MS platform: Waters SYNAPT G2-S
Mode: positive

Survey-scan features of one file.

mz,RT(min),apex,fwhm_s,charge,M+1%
351.096,10.60,2.8e2,39,-,-
279.156,10.60,2.5e2,40,-,-
237.110,10.60,2.3e2,88,-,-
172.153,10.60,2.3e2,75,-,-
293.209,10.60,2.2e2,68,-,-
127.087,10.60,2.2e2,146,-,-
156.080,10.60,1.8e2,41,-,-
168.114,10.60,1.8e2,39,-,-
553.380,10.66,1.3e3,11,-,-
221.162,10.66,3.8e2,75,-,-
361.244,10.66,2.7e2,52,-,-
268.850,10.66,2.3e2,55,-,-
172.111,10.66,2.1e2,62,-,-
166.134,10.66,2.0e2,20,-,-
207.096,10.66,1.9e2,36,-,-
311.126,10.74,2.1e3,20,-,-
379.113,10.74,4.8e2,15,-,-
355.282,10.74,4.1e2,47,-,-
550.903,10.74,4.0e2,11,-,-
335.218,10.74,3.3e2,20,-,-
139.123,10.74,2.9e2,99,-,-
290.075,10.74,2.3e2,68,-,-
801.691,10.74,2.1e2,39,-,-
232.169,10.74,2.0e2,122,-,-
321.203,10.74,1.8e2,44,-,-
323.125,10.74,1.6e2,52,-,-
293.135,10.74,1.6e2,44,-,-
675.519,10.80,2.8e2,28,-,-
388.853,10.80,2.6e2,43,-,-
175.123,10.80,2.3e2,86,-,-
801.702,10.80,1.9e2,55,-,-
827.710,10.80,1.6e2,15,-,-
843.725,10.85,7.7e2,31,-,-
817.716,10.85,6.6e2,63,-,-
274.170,10.85,4.6e2,67,-,-
771.609,10.85,3.2e2,28,-,-
770.846,10.85,3.0e2,88,-,-
191.105,10.85,2.8e2,59,-,-
289.125,10.85,1.7e2,32,-,-
263.126,10.85,1.6e2,28,-,-
243.158,10.85,1.4e2,39,-,-
231.143,10.93,1.9e2,44,-,-
134.097,10.93,1.6e2,44,-,-
582.398,10.99,1.0e3,24,-,-
190.099,10.99,3.2e2,36,-,-
343.174,10.99,3.2e2,86,-,-
828.804,10.99,2.3e2,51,-,-
166.109,10.99,2.3e2,94,-,-
582.861,10.99,1.9e2,31,-,-
258.278,11.07,4.1e2,83,-,-
191.117,11.07,2.2e2,55,-,-
684.202,11.07,2.2e2,39,-,-
220.106,11.07,1.9e2,36,-,-
267.157,11.07,1.6e2,59,-,-
354.284,11.12,5.1e2,63,-,-
329.228,11.12,3.0e2,32,-,-
192.138,11.12,2.7e2,150,-,-
175.084,11.12,2.3e2,75,-,-
275.160,11.12,2.2e2,99,-,-
399.304,11.12,1.8e2,24,-,-
329.156,11.12,1.8e2,49,-,-
216.128,11.20,5.7e2,39,-,-
457.270,11.20,5.5e2,36,-,-
729.675,11.20,4.3e2,28,-,-
361.147,11.20,3.3e2,86,-,-
702.864,11.20,3.1e2,24,-,-
167.080,11.20,2.9e2,158,-,-
556.856,11.20,2.4e2,55,-,-
310.835,11.20,1.4e2,28,-,-
611.419,11.26,9.5e2,11,2,82
302.143,11.26,3.8e2,24,-,-
271.184,11.26,3.5e2,32,-,-
151.123,11.26,3.1e2,70,-,-
745.592,11.26,2.7e2,47,-,-
343.168,11.26,2.7e2,31,-,-
241.106,11.26,2.5e2,55,-,-
429.318,11.26,2.4e2,36,-,-
164.106,11.26,2.3e2,71,-,-
447.896,11.26,2.3e2,23,-,-
221.076,11.26,1.7e2,28,-,-
249.109,11.26,1.7e2,36,-,-
425.215,11.26,1.2e2,28,-,-
158.097,11.31,8.4e2,263,-,-
174.083,11.31,8.3e2,63,-,-
317.136,11.31,6.9e2,60,-,-
152.118,11.31,5.7e2,55,-,-
130.066,11.31,4.3e2,275,-,-
335.218,11.31,3.2e2,99,-,-
800.691,11.31,3.0e2,88,-,-
175.097,11.31,2.2e2,43,-,-
685.430,11.31,1.4e2,23,-,-
164.118,11.39,4.3e2,63,-,-
151.087,11.39,3.5e2,114,-,-
153.114,11.39,2.8e2,155,-,-
269.136,11.39,2.3e2,94,-,-
167.094,11.39,2.0e2,36,-,-
245.135,11.45,4.3e2,186,-,-
309.199,11.45,3.5e2,32,-,-
206.190,11.45,2.8e2,32,-,-
291.156,11.45,2.7e2,51,-,-
174.103,11.45,2.7e2,127,-,-
349.182,11.45,2.6e2,36,-,-
844.743,11.45,2.5e2,43,-,-
253.143,11.45,2.0e2,47,-,-
829.729,11.45,1.9e2,36,-,-
188.118,11.45,1.8e2,44,-,-
214.115,11.45,1.8e2,24,-,-
272.194,11.45,1.7e2,24,-,-
210.085,11.45,1.5e2,28,-,-
514.872,11.45,1.4e2,31,-,-
455.312,11.53,5.7e2,24,-,-
109.077,11.53,5.0e2,31,-,-
229.105,11.53,3.8e2,194,-,-
757.701,11.53,3.5e2,31,-,-
214.252,11.53,2.8e2,32,-,-
249.182,11.53,2.8e2,60,-,-
550.634,11.53,1.4e2,28,-,-
287.145,11.58,4.0e2,28,-,-
180.113,11.58,3.7e2,122,-,-
225.111,11.58,3.1e2,44,-,-
351.100,11.58,3.0e2,114,-,-
329.156,11.58,2.9e2,28,-,-
242.847,11.58,2.6e2,52,-,-
195.122,11.58,2.5e2,83,-,-
123.101,11.58,2.3e2,31,-,-
214.154,11.58,1.5e2,34,-,-
331.224,11.66,2.9e2,80,-,-
194.131,11.66,2.6e2,51,-,-
412.852,11.66,2.4e2,28,-,-
289.126,11.66,2.3e2,23,-,-
259.166,11.66,2.3e2,59,-,-
190.109,11.66,2.2e2,39,-,-
271.167,11.66,1.7e2,31,-,-
825.698,11.66,1.7e2,36,-,-
262.179,11.66,1.7e2,44,-,-
316.183,11.66,1.6e2,36,-,-
837.781,11.72,2.6e2,31,-,-
192.175,11.72,2.5e2,28,-,-
134.071,11.72,2.2e2,135,-,-
302.145,11.72,2.1e2,47,-,-
760.819,11.72,1.8e2,63,-,-
248.163,11.72,1.7e2,32,-,-
333.333,11.72,1.3e2,39,-,-
317.132,11.77,4.4e2,36,-,-
800.700,11.77,3.8e2,39,-,-
799.683,11.77,3.6e2,104,-,-
175.084,11.77,3.2e2,95,-,-
258.140,11.77,2.7e2,51,-,-
190.097,11.77,2.5e2,39,-,-
190.134,11.77,2.5e2,115,-,-
379.915,11.77,2.2e2,55,-,-
166.134,11.77,2.0e2,15,-,-
363.248,11.77,2.0e2,20,-,-
177.102,11.77,1.7e2,36,-,-
425.132,11.85,4.5e2,28,-,-
771.602,11.85,3.6e2,80,-,-
167.118,11.85,3.2e2,52,-,-
367.148,11.85,3.0e2,24,-,-
413.321,11.85,2.5e2,47,-,-
282.224,11.85,2.3e2,51,-,-
577.517,11.85,2.3e2,36,-,-
329.208,11.85,2.2e2,48,-,-
206.140,11.85,2.0e2,24,-,-
357.147,11.91,1.5e3,39,1,34
469.328,11.91,1.2e3,21,1,35
358.146,11.91,3.8e2,52,-,-
181.095,11.91,3.2e2,146,-,-
231.138,11.91,2.7e2,39,-,-
258.282,11.91,2.6e2,36,-,-
120.081,11.91,2.3e2,142,-,-
624.847,11.91,2.0e2,21,-,-
289.175,11.91,1.9e2,28,-,-
228.268,11.91,1.6e2,31,-,-
341.262,11.99,4.8e2,28,-,-
259.152,11.99,3.3e2,96,-,-
801.689,11.99,3.2e2,28,-,-
844.726,11.99,2.1e2,28,-,-
556.859,11.99,2.0e2,21,-,-
729.679,11.99,1.9e2,28,-,-
163.099,12.04,5.0e2,28,-,-
761.739,12.04,3.3e2,83,-,-
257.099,12.04,2.5e2,103,-,-
273.128,12.04,2.5e2,80,-,-
155.155,12.04,2.3e2,24,-,-
179.118,12.04,2.2e2,111,-,-
327.179,12.04,2.0e2,24,-,-
149.072,12.04,2.0e2,47,-,-
236.167,12.12,6.9e2,99,-,-
233.079,12.12,5.5e2,36,-,-
221.115,12.12,3.2e2,150,-,-
354.896,12.12,2.2e2,28,-,-
148.112,12.12,2.1e2,51,-,-
172.152,12.12,2.1e2,47,-,-
277.104,12.12,1.8e2,23,-,-
240.230,12.12,1.8e2,28,-,-
172.112,12.18,2.6e2,31,-,-
302.076,12.18,2.6e2,28,-,-
138.092,12.18,2.5e2,186,-,-
175.098,12.18,2.4e2,23,-,-
277.140,12.18,2.2e2,60,-,-
